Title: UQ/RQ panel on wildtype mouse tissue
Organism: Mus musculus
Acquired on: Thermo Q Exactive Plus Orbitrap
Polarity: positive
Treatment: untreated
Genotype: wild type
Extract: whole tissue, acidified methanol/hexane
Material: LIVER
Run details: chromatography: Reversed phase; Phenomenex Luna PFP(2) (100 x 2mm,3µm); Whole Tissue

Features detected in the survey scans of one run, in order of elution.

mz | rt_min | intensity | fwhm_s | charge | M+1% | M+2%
766.537 | 0.47 | 1.4e4 | 5 | - | - | -
787.600 | 0.47 | 2.9e4 | 6 | - | - | -
678.481 | 0.47 | 1.9e4 | 5 | - | - | -
761.589 | 0.47 | 1.7e4 | 5 | 1 | 63 | -
722.506 | 0.48 | 1.6e4 | 3 | 1 | 53 | -
628.503 | 0.48 | 1.6e4 | 4 | - | - | -
812.497 | 0.48 | 2.4e4 | 3 | - | - | -
620.441 | 0.48 | 2.2e4 | 6 | - | - | -
672.527 | 0.48 | 1.4e4 | 4 | 1 | 29 | -
708.498 | 0.48 | 1.9e4 | 5 | 1 | 44 | -
634.455 | 0.48 | 1.9e4 | 5 | - | - | -
813.515 | 0.48 | 1.4e4 | 2 | - | - | -
644.498 | 0.48 | 1.4e4 | 4 | 1 | 40 | -
608.387 | 0.49 | 2.1e4 | 1 | 1 | 25 | -
621.304 | 0.65 | 1.4e4 | 2 | 1 | 36 | -
616.465 | 0.67 | 2.2e4 | 2 | - | - | -
674.507 | 0.69 | 1.5e4 | 2 | 1 | 46 | -
601.336 | 0.73 | 1.8e4 | 2 | - | - | -
834.444 | 0.74 | 1.4e4 | 3 | - | - | -
833.439 | 0.76 | 2.5e4 | 3 | - | - | -
708.498 | 0.78 | 1.3e4 | 13 | - | - | -
790.558 | 0.80 | 2.0e4 | 17 | - | - | -
840.569 | 0.86 | 2.1e4 | 2 | 1 | 47 | -
688.584 | 0.89 | 1.6e4 | 2 | - | - | -
810.600 | 0.97 | 2.5e4 | 173 | - | - | -
766.534 | 0.99 | 1.5e4 | 6 | 1 | 46 | -
722.506 | 1.02 | 1.9e4 | 5 | - | - | -
688.521 | 1.03 | 1.3e4 | 5 | - | - | -
678.481 | 1.05 | 1.9e4 | 6 | 1 | 52 | -
600.469 | 1.06 | 1.6e4 | 6 | - | - | -
644.496 | 1.07 | 2.1e4 | 5 | - | - | -
634.459 | 1.07 | 2.2e4 | 6 | 1 | 41 | -
702.536 | 1.12 | 1.3e4 | 3 | - | - | -
658.512 | 1.17 | 1.9e4 | 3 | - | - | -
614.486 | 1.22 | 2.5e4 | 3 | 1 | 42 | -
761.589 | 1.33 | 1.4e4 | 62 | - | - | -
811.602 | 1.33 | 1.4e4 | 136 | - | - | -
672.527 | 1.35 | 1.3e4 | 8 | - | - | -
628.499 | 1.39 | 1.4e4 | 9 | - | - | -
708.497 | 1.55 | 1.3e4 | 16 | - | - | -
616.178 | 1.63 | 3.1e4 | 10 | - | - | -
617.181 | 1.64 | 1.4e4 | 7 | - | - | -
685.392 | 1.69 | 2.6e4 | 1 | - | - | -
729.417 | 1.69 | 2.5e4 | 1 | - | - | -
625.394 | 1.69 | 2.2e4 | 1 | - | - | -
669.420 | 1.69 | 1.7e4 | 1 | - | - | -
708.505 | 1.69 | 2.6e4 | 2 | 1 | 47 | -
730.377 | 1.74 | 1.8e4 | 5 | - | - | -
601.527 | 1.87 | 1.3e4 | 15 | - | - | -
601.525 | 2.15 | 1.6e4 | 9 | 1 | 50 | -
601.526 | 2.35 | 1.6e4 | 6 | - | - | -
708.497 | 2.35 | 1.4e4 | 23 | - | - | -
787.600 | 2.39 | 1.9e4 | 178 | - | - | -
734.576 | 2.49 | 2.5e4 | 6 | - | - | -
810.618 | 3.49 | 1.6e4 | 17 | - | - | -
682.564 | 3.78 | 3.3e4 | 7 | 1 | 47 | -
601.516 | 3.93 | 1.6e4 | 14 | - | - | -
792.564 | 3.97 | 2.0e4 | 14 | - | - | -
811.608 | 3.99 | 2.7e4 | 12 | - | - | -
762.796 | 3.99 | 2.2e4 | 6 | - | - | -
762.220 | 4.00 | 2.4e4 | 8 | 1 | 53 | -
762.277 | 4.00 | 1.7e4 | 7 | - | - | -
806.460 | 4.01 | 2.6e4 | 7 | - | - | -
606.464 | 4.01 | 1.6e4 | 3 | - | - | -
844.678 | 4.01 | 1.3e4 | 4 | - | - | -
605.552 | 4.03 | 2.6e4 | 17 | - | - | -
841.539 | 4.03 | 2.4e4 | 8 | - | - | -
791.547 | 4.03 | 2.1e4 | 6 | - | - | -
867.687 | 4.03 | 1.4e4 | 3 | - | - | -
742.531 | 4.04 | 2.2e4 | 4 | - | - | -
758.584 | 4.04 | 2.2e4 | 12 | - | - | -
606.459 | 4.05 | 1.9e4 | 3 | - | - | -
630.477 | 4.05 | 1.5e4 | 4 | - | - | -
717.556 | 4.06 | 2.1e4 | 3 | - | - | -
674.511 | 4.06 | 2.1e4 | 2 | - | - | -
645.380 | 4.06 | 1.7e4 | 9 | - | - | -
679.487 | 4.07 | 3.2e4 | 12 | - | - | -
671.501 | 4.07 | 1.8e4 | 7 | - | - | -
690.525 | 4.07 | 1.5e4 | 4 | - | - | -
720.498 | 4.08 | 1.7e4 | 2 | - | - | -
638.656 | 4.08 | 1.5e4 | 10 | - | - | -
833.438 | 4.09 | 2.7e4 | 10 | - | - | -
734.581 | 4.09 | 2.4e4 | 17 | - | - | -
908.540 | 4.09 | 2.0e4 | 9 | - | - | -
630.466 | 4.09 | 1.7e4 | 3 | - | - | -
749.535 | 4.09 | 1.3e4 | 6 | - | - | -
878.500 | 4.10 | 2.8e4 | 11 | 1 | 52 | -
604.539 | 4.10 | 2.4e4 | 6 | - | - | -
832.645 | 4.10 | 1.8e4 | 4 | - | - | -
704.521 | 4.10 | 1.6e4 | 12 | - | - | -
752.059 | 4.10 | 1.4e4 | 7 | - | - | -
702.405 | 4.10 | 1.3e4 | 10 | - | - | -
656.534 | 4.11 | 3.2e4 | 7 | - | - | -
702.541 | 4.11 | 3.0e4 | 4 | - | - | -
645.495 | 4.11 | 2.9e4 | 11 | - | - | -
855.759 | 4.11 | 2.6e4 | 3 | - | - | -
872.764 | 4.11 | 2.0e4 | 4 | - | - | -
804.610 | 4.11 | 1.5e4 | 8 | - | - | -
630.619 | 4.12 | 2.3e4 | 22 | - | - | -
632.638 | 4.12 | 2.0e4 | 11 | 1 | 45 | 28
710.486 | 4.12 | 1.7e4 | 7 | - | - | -
853.722 | 4.12 | 1.4e4 | 10 | - | - | -
637.392 | 4.12 | 1.3e4 | 4 | - | - | -
611.628 | 4.13 | 2.3e4 | 18 | - | - | -
675.499 | 4.13 | 2.1e4 | 10 | - | - | -
703.535 | 4.13 | 2.0e4 | 16 | - | - | -
855.735 | 4.13 | 1.8e4 | 6 | - | - | -
781.088 | 4.13 | 1.8e4 | 6 | - | - | -
798.555 | 4.13 | 1.6e4 | 12 | - | - | -
611.354 | 4.13 | 1.5e4 | 33 | - | - | -
694.552 | 4.13 | 1.4e4 | 5 | - | - | -
605.483 | 4.13 | 1.4e4 | 4 | - | - | -
676.423 | 4.13 | 1.3e4 | 6 | - | - | -
871.752 | 4.14 | 2.6e4 | 6 | - | - | -
773.430 | 4.14 | 2.6e4 | 8 | - | - | -
772.602 | 4.14 | 2.5e4 | 9 | - | - | -
655.495 | 4.14 | 2.3e4 | 4 | - | - | -
907.529 | 4.14 | 2.3e4 | 7 | - | - | -
885.687 | 4.14 | 2.1e4 | 5 | - | - | -
914.770 | 4.14 | 1.4e4 | 8 | - | - | -
774.602 | 4.15 | 2.7e4 | 7 | - | - | -
626.487 | 4.15 | 2.6e4 | 5 | - | - | -
753.502 | 4.15 | 1.7e4 | 9 | - | - | -
922.741 | 4.15 | 1.6e4 | 5 | - | - | -
886.739 | 4.15 | 1.5e4 | 11 | - | - | -
696.522 | 4.16 | 2.2e4 | 4 | 1 | 54 | -
608.482 | 4.16 | 2.0e4 | 11 | - | - | -
802.601 | 4.16 | 1.9e4 | 10 | - | - | -
818.609 | 4.16 | 1.4e4 | 17 | - | - | -
876.650 | 4.16 | 1.4e4 | 9 | - | - | -
906.549 | 4.17 | 3.4e4 | 3 | - | - | -
723.509 | 4.17 | 3.1e4 | 18 | - | - | -
858.546 | 4.17 | 2.7e4 | 3 | - | - | -
698.528 | 4.17 | 2.6e4 | 11 | - | - | -
635.990 | 4.17 | 2.5e4 | 14 | - | - | -
713.446 | 4.17 | 2.2e4 | 18 | - | - | -
854.587 | 4.17 | 2.0e4 | 11 | - | - | -
710.590 | 4.17 | 1.8e4 | 6 | - | - | -
868.137 | 4.17 | 1.4e4 | 11 | - | - | -
723.048 | 4.18 | 3.2e4 | 6 | - | - | -
758.570 | 4.18 | 3.1e4 | 9 | - | - | -
694.029 | 4.18 | 3.0e4 | 7 | - | - | -
759.569 | 4.18 | 2.6e4 | 12 | - | - | -
904.686 | 4.18 | 1.4e4 | 4 | - | - | -
616.468 | 4.19 | 3.4e4 | 30 | - | - | -
665.008 | 4.19 | 2.7e4 | 15 | 1 | 21 | -
704.516 | 4.19 | 2.1e4 | 9 | - | - | -
757.467 | 4.19 | 1.4e4 | 15 | - | - | -
609.495 | 4.19 | 1.3e4 | 12 | - | - | -
732.561 | 4.20 | 3.3e4 | 14 | - | - | -
643.532 | 4.20 | 2.9e4 | 19 | - | - | -
752.068 | 4.20 | 2.8e4 | 10 | - | - | -
840.665 | 4.20 | 2.5e4 | 6 | - | - | -
760.598 | 4.20 | 2.3e4 | 3 | - | - | -
832.640 | 4.20 | 1.9e4 | 4 | - | - | -
712.575 | 4.20 | 1.7e4 | 7 | - | - | -
881.641 | 4.21 | 3.4e4 | 4 | - | - | -
655.485 | 4.21 | 3.4e4 | 9 | - | - | -
684.548 | 4.21 | 3.0e4 | 23 | - | - | -
898.756 | 4.21 | 3.0e4 | 12 | - | - | -
731.547 | 4.21 | 2.9e4 | 10 | - | - | -
610.500 | 4.21 | 2.7e4 | 4 | - | - | -
624.478 | 4.21 | 2.4e4 | 5 | - | - | -
796.621 | 4.21 | 2.2e4 | 7 | - | - | -
705.498 | 4.21 | 2.2e4 | 6 | - | - | -
782.598 | 4.21 | 2.0e4 | 5 | - | - | -
839.125 | 4.21 | 1.8e4 | 4 | - | - | -
754.621 | 4.21 | 1.5e4 | 7 | - | - | -
846.623 | 4.21 | 1.5e4 | 23 | - | - | -
852.624 | 4.22 | 3.1e4 | 7 | - | - | -
627.464 | 4.22 | 2.5e4 | 10 | - | - | -
781.596 | 4.22 | 2.3e4 | 5 | - | - | -
705.510 | 4.22 | 2.1e4 | 15 | - | - | -
783.597 | 4.22 | 1.9e4 | 7 | - | - | -
605.405 | 4.22 | 1.6e4 | 20 | - | - | -
753.492 | 4.22 | 1.5e4 | 6 | - | - | -
842.661 | 4.22 | 1.5e4 | 6 | - | - | -
693.021 | 4.22 | 1.3e4 | 10 | - | - | -
935.575 | 4.23 | 3.3e4 | 4 | - | - | -
724.614 | 4.23 | 2.1e4 | 9 | - | - | -
773.450 | 4.23 | 1.9e4 | 13 | - | - | -
929.680 | 4.23 | 1.9e4 | 7 | 1 | 69 | -
637.533 | 4.23 | 1.3e4 | 4 | - | - | -
640.541 | 4.24 | 2.9e4 | 12 | - | - | -
729.538 | 4.24 | 2.4e4 | 10 | - | - | -
776.584 | 4.24 | 2.2e4 | 6 | - | - | -
841.690 | 4.24 | 2.2e4 | 4 | - | - | -
926.682 | 4.24 | 2.0e4 | 9 | - | - | -
854.603 | 4.24 | 1.9e4 | 3 | - | - | -
741.566 | 4.24 | 1.9e4 | 5 | - | - | -
943.718 | 4.24 | 1.8e4 | 4 | - | - | -
676.528 | 4.24 | 1.7e4 | 6 | - | - | -
890.776 | 4.24 | 1.7e4 | 7 | - | - | -
903.641 | 4.24 | 1.7e4 | 4 | - | - | -
861.624 | 4.24 | 1.6e4 | 10 | - | - | -
812.643 | 4.24 | 1.6e4 | 5 | - | - | -
970.725 | 4.24 | 1.4e4 | 12 | - | - | -
737.047 | 4.24 | 1.3e4 | 12 | - | - | -
880.638 | 4.25 | 3.4e4 | 9 | - | - | -
760.579 | 4.25 | 3.1e4 | 12 | - | - | -
701.546 | 4.25 | 3.0e4 | 17 | - | - | -
728.593 | 4.25 | 2.9e4 | 6 | - | - | -
936.741 | 4.25 | 2.7e4 | 4 | - | - | -
703.549 | 4.25 | 2.5e4 | 17 | - | - | -
630.494 | 4.25 | 2.4e4 | 8 | - | - | -
797.643 | 4.25 | 2.4e4 | 5 | - | - | -
843.597 | 4.25 | 1.5e4 | 6 | - | - | -
848.629 | 4.25 | 1.5e4 | 12 | - | - | -
863.648 | 4.27 | 2.2e4 | 8 | - | - | -
726.583 | 4.27 | 2.2e4 | 12 | - | - | -
808.634 | 4.27 | 1.7e4 | 5 | - | - | -
683.529 | 4.27 | 1.6e4 | 15 | - | - | -
842.681 | 4.27 | 1.6e4 | 6 | - | - | -
653.568 | 4.27 | 1.3e4 | 10 | - | - | -
652.554 | 4.28 | 3.2e4 | 9 | - | - | -
824.647 | 4.28 | 2.5e4 | 8 | - | - | -
928.690 | 4.28 | 2.1e4 | 8 | - | - | -
654.569 | 4.28 | 1.8e4 | 4 | - | - | -
792.543 | 4.28 | 1.5e4 | 6 | - | - | -
851.617 | 4.29 | 3.3e4 | 9 | 2 | 56 | -
692.033 | 4.29 | 2.8e4 | 10 | 2 | 67 | -
640.555 | 4.29 | 2.3e4 | 4 | - | - | -
757.599 | 4.29 | 2.1e4 | 9 | - | - | -
845.611 | 4.29 | 2.0e4 | 18 | - | - | -
772.615 | 4.30 | 3.3e4 | 13 | - | - | -
813.618 | 4.30 | 3.2e4 | 14 | - | - | -
796.655 | 4.30 | 2.8e4 | 6 | - | - | -
729.553 | 4.30 | 2.5e4 | 7 | - | - | -
624.570 | 4.30 | 2.2e4 | 2 | - | - | -
741.571 | 4.30 | 2.1e4 | 6 | - | - | -
639.475 | 4.30 | 2.0e4 | 5 | - | - | -
853.601 | 4.30 | 1.7e4 | 3 | - | - | -
643.421 | 4.31 | 3.4e4 | 7 | - | - | -
730.572 | 4.31 | 3.3e4 | 3 | - | - | -
638.567 | 4.31 | 3.2e4 | 6 | - | - | -
750.074 | 4.31 | 2.9e4 | 9 | - | - | -
717.575 | 4.31 | 2.9e4 | 2 | - | - | -
840.664 | 4.31 | 2.8e4 | 4 | - | - | -
771.603 | 4.31 | 2.8e4 | 8 | - | - | -
755.558 | 4.31 | 2.6e4 | 6 | - | - | -
743.576 | 4.31 | 2.5e4 | 7 | - | - | -
746.552 | 4.31 | 2.3e4 | 15 | - | - | -
745.598 | 4.31 | 2.2e4 | 7 | - | - | -
815.627 | 4.31 | 2.0e4 | 7 | - | - | -
768.626 | 4.31 | 1.8e4 | 12 | - | - | -
699.520 | 4.31 | 1.8e4 | 6 | - | - | -
973.720 | 4.31 | 1.8e4 | 9 | - | - | -
961.686 | 4.31 | 1.6e4 | 7 | - | - | -
610.536 | 4.31 | 1.6e4 | 6 | 1 | 45 | -
856.665 | 4.31 | 1.6e4 | 8 | - | - | -
718.546 | 4.31 | 1.5e4 | 16 | - | - | -
950.694 | 4.31 | 1.4e4 | 5 | - | - | -
799.583 | 4.32 | 2.8e4 | 14 | - | - | -
635.446 | 4.32 | 2.8e4 | 10 | - | - | -
731.570 | 4.32 | 2.7e4 | 4 | - | - | -
773.586 | 4.32 | 2.6e4 | 10 | - | - | -
663.014 | 4.32 | 2.6e4 | 12 | - | - | -
642.369 | 4.32 | 2.5e4 | 24 | - | - | -
710.494 | 4.32 | 2.3e4 | 10 | - | - | -
617.502 | 4.32 | 2.3e4 | 14 | - | - | -
770.609 | 4.32 | 2.3e4 | 15 | - | - | -
710.621 | 4.32 | 2.1e4 | 10 | - | - | -
622.550 | 4.32 | 2.0e4 | 9 | - | - | -
695.593 | 4.32 | 1.5e4 | 14 | - | - | -
820.604 | 4.33 | 3.4e4 | 6 | - | - | -
774.588 | 4.33 | 3.0e4 | 6 | - | - | -
671.465 | 4.33 | 2.9e4 | 6 | - | - | -
906.664 | 4.33 | 2.7e4 | 9 | - | - | -
927.690 | 4.33 | 2.6e4 | 11 | - | - | -
916.676 | 4.33 | 2.5e4 | 11 | - | - | -
863.633 | 4.33 | 2.4e4 | 6 | - | - | -
674.502 | 4.33 | 2.3e4 | 4 | - | - | -
624.558 | 4.33 | 2.2e4 | 2 | - | - | -
821.597 | 4.33 | 2.2e4 | 6 | - | - | -
739.641 | 4.33 | 2.1e4 | 3 | - | - | -
826.673 | 4.33 | 1.9e4 | 5 | - | - | -
753.513 | 4.33 | 1.7e4 | 4 | - | - | -
847.620 | 4.33 | 1.7e4 | 5 | - | - | -
722.034 | 4.33 | 1.7e4 | 7 | - | - | -
862.592 | 4.33 | 1.6e4 | 5 | - | - | -
740.626 | 4.33 | 1.6e4 | 9 | - | - | -
666.474 | 4.33 | 1.5e4 | 9 | - | - | -
848.642 | 4.33 | 1.5e4 | 4 | - | - | -
694.602 | 4.34 | 2.9e4 | 6 | - | - | -
761.570 | 4.34 | 2.8e4 | 8 | - | - | -
886.722 | 4.34 | 2.8e4 | 12 | - | - | -
871.723 | 4.34 | 2.7e4 | 13 | - | - | -
713.554 | 4.34 | 2.3e4 | 12 | - | - | -
650.559 | 4.34 | 2.2e4 | 8 | - | - | -
652.564 | 4.34 | 2.0e4 | 6 | - | - | -
710.605 | 4.34 | 2.0e4 | 11 | - | - | -
765.645 | 4.34 | 1.9e4 | 7 | - | - | -
790.641 | 4.34 | 1.9e4 | 6 | - | - | -
952.711 | 4.34 | 1.9e4 | 7 | - | - | -
626.395 | 4.34 | 1.7e4 | 24 | - | - | -
727.580 | 4.34 | 1.6e4 | 9 | - | - | -
730.562 | 4.35 | 3.4e4 | 7 | - | - | -
779.606 | 4.35 | 2.8e4 | 4 | - | - | -
642.210 | 4.35 | 2.2e4 | 2 | - | - | -
687.568 | 4.35 | 1.8e4 | 3 | - | - | -
854.710 | 4.35 | 1.8e4 | 5 | - | - | -
696.600 | 4.35 | 1.8e4 | 9 | - | - | -
750.620 | 4.35 | 1.7e4 | 12 | - | - | -
846.611 | 4.35 | 1.7e4 | 18 | - | - | -
789.604 | 4.36 | 3.3e4 | 6 | - | - | -
752.500 | 4.36 | 2.9e4 | 9 | - | - | -
819.581 | 4.36 | 2.5e4 | 8 | - | - | -
797.165 | 4.36 | 2.4e4 | 2 | - | - | -
630.480 | 4.36 | 2.3e4 | 8 | - | - | -
947.693 | 4.36 | 2.1e4 | 10 | 1 | 84 | -
620.526 | 4.36 | 1.7e4 | 7 | - | - | -
824.664 | 4.37 | 3.1e4 | 12 | - | - | -
751.525 | 4.37 | 2.5e4 | 5 | - | - | -
802.669 | 4.37 | 2.0e4 | 3 | - | - | -
837.138 | 4.38 | 1.8e4 | 6 | - | - | -
801.595 | 4.39 | 3.3e4 | 7 | - | - | -
685.550 | 4.39 | 2.4e4 | 18 | - | - | -
742.588 | 4.39 | 2.3e4 | 6 | - | - | -
713.429 | 4.39 | 2.2e4 | 2 | - | - | -
827.605 | 4.39 | 2.2e4 | 6 | - | - | -
659.427 | 4.39 | 2.0e4 | 4 | - | - | -
654.476 | 4.39 | 1.9e4 | 3 | - | - | -
795.547 | 4.39 | 1.9e4 | 4 | - | - | -
620.536 | 4.39 | 1.5e4 | 6 | - | - | -
621.538 | 4.39 | 1.3e4 | 12 | - | - | -
636.565 | 4.40 | 2.4e4 | 9 | - | - | -
879.622 | 4.40 | 2.4e4 | 12 | - | - | -
840.680 | 4.40 | 2.4e4 | 3 | - | - | -
675.497 | 4.40 | 2.3e4 | 9 | - | - | -
617.518 | 4.40 | 1.8e4 | 5 | - | - | -
968.760 | 4.40 | 1.7e4 | 5 | - | - | -
687.555 | 4.40 | 1.7e4 | 4 | - | - | -
843.681 | 4.40 | 1.6e4 | 8 | - | - | -
967.718 | 4.40 | 1.6e4 | 5 | - | - | -
944.714 | 4.40 | 1.5e4 | 6 | - | - | -
923.197 | 4.40 | 1.5e4 | 5 | - | - | -
894.174 | 4.41 | 3.0e4 | 6 | - | - | -
853.622 | 4.41 | 1.7e4 | 5 | - | - | -
791.554 | 4.41 | 1.6e4 | 7 | - | - | -
712.583 | 4.41 | 1.5e4 | 9 | - | - | -
753.515 | 4.41 | 1.3e4 | 9 | - | - | -
852.710 | 4.42 | 2.6e4 | 4 | - | - | -
722.635 | 4.42 | 2.6e4 | 4 | - | - | -
817.593 | 4.42 | 1.8e4 | 15 | - | - | -
753.639 | 4.42 | 1.7e4 | 8 | - | - | -
833.602 | 4.42 | 1.5e4 | 4 | - | - | -
941.731 | 4.43 | 3.2e4 | 12 | - | - | -
694.613 | 4.43 | 3.0e4 | 8 | - | - | -
839.668 | 4.43 | 2.8e4 | 5 | - | - | -
686.422 | 4.43 | 2.5e4 | 19 | - | - | -
731.584 | 4.43 | 2.3e4 | 3 | - | - | -
947.695 | 4.43 | 2.1e4 | 3 | - | - | -
803.592 | 4.43 | 2.0e4 | 4 | - | - | -
888.760 | 4.43 | 2.0e4 | 5 | - | - | -
797.569 | 4.43 | 2.0e4 | 5 | - | - | -
959.709 | 4.43 | 1.6e4 | 10 | - | - | -
670.429 | 4.43 | 1.5e4 | 15 | - | - | -
983.727 | 4.43 | 1.4e4 | 3 | - | - | -
606.553 | 4.43 | 1.4e4 | 4 | - | - | -
927.714 | 4.44 | 3.3e4 | 8 | - | - | -
708.624 | 4.44 | 1.9e4 | 4 | - | - | -
613.612 | 4.44 | 1.9e4 | 31 | - | - | -
878.748 | 4.44 | 1.9e4 | 5 | - | - | -
698.545 | 4.45 | 2.0e4 | 9 | - | - | -
964.737 | 4.45 | 1.7e4 | 4 | - | - | -
711.547 | 4.45 | 1.5e4 | 7 | 2 | 47 | -
692.610 | 4.46 | 2.1e4 | 5 | - | - | -
971.766 | 4.46 | 2.0e4 | 7 | - | - | -
722.626 | 4.48 | 3.1e4 | 6 | - | - | -
710.644 | 4.48 | 2.9e4 | 5 | - | - | -
836.740 | 4.48 | 2.7e4 | 7 | - | - | -
795.699 | 4.48 | 2.4e4 | 9 | - | - | -
820.706 | 4.48 | 2.3e4 | 3 | - | - | -
664.582 | 4.48 | 2.0e4 | 7 | - | - | -
695.629 | 4.48 | 2.0e4 | 6 | - | - | -
645.559 | 4.48 | 1.4e4 | 2 | - | - | -
638.576 | 4.49 | 2.9e4 | 10 | - | - | -
696.638 | 4.49 | 2.9e4 | 13 | - | - | -
637.477 | 4.49 | 2.8e4 | 2 | - | - | -
693.603 | 4.49 | 1.3e4 | 3 | - | - | -
674.495 | 4.50 | 2.8e4 | 15 | - | - | -
778.673 | 4.50 | 2.7e4 | 7 | - | - | -
890.783 | 4.50 | 2.7e4 | 11 | - | - | -
724.638 | 4.50 | 2.4e4 | 15 | - | - | -
673.572 | 4.50 | 2.2e4 | 4 | - | - | -
681.608 | 4.50 | 1.9e4 | 9 | - | - | -
630.469 | 4.51 | 3.3e4 | 2 | - | - | -
793.553 | 4.51 | 2.7e4 | 7 | - | - | -
809.696 | 4.51 | 2.7e4 | 4 | - | - | -
751.661 | 4.51 | 2.6e4 | 7 | - | - | -
753.664 | 4.51 | 2.5e4 | 9 | - | - | -
968.743 | 4.51 | 2.4e4 | 9 | - | - | -
682.490 | 4.51 | 2.3e4 | 10 | - | - | -
631.566 | 4.51 | 2.3e4 | 4 | - | - | -
985.750 | 4.51 | 2.3e4 | 6 | - | - | -
950.710 | 4.51 | 2.3e4 | 6 | - | - | -
752.521 | 4.51 | 2.2e4 | 6 | - | - | -
875.614 | 4.51 | 2.1e4 | 4 | - | - | -
964.724 | 4.51 | 2.1e4 | 4 | - | - | -
988.726 | 4.51 | 1.7e4 | 4 | - | - | -
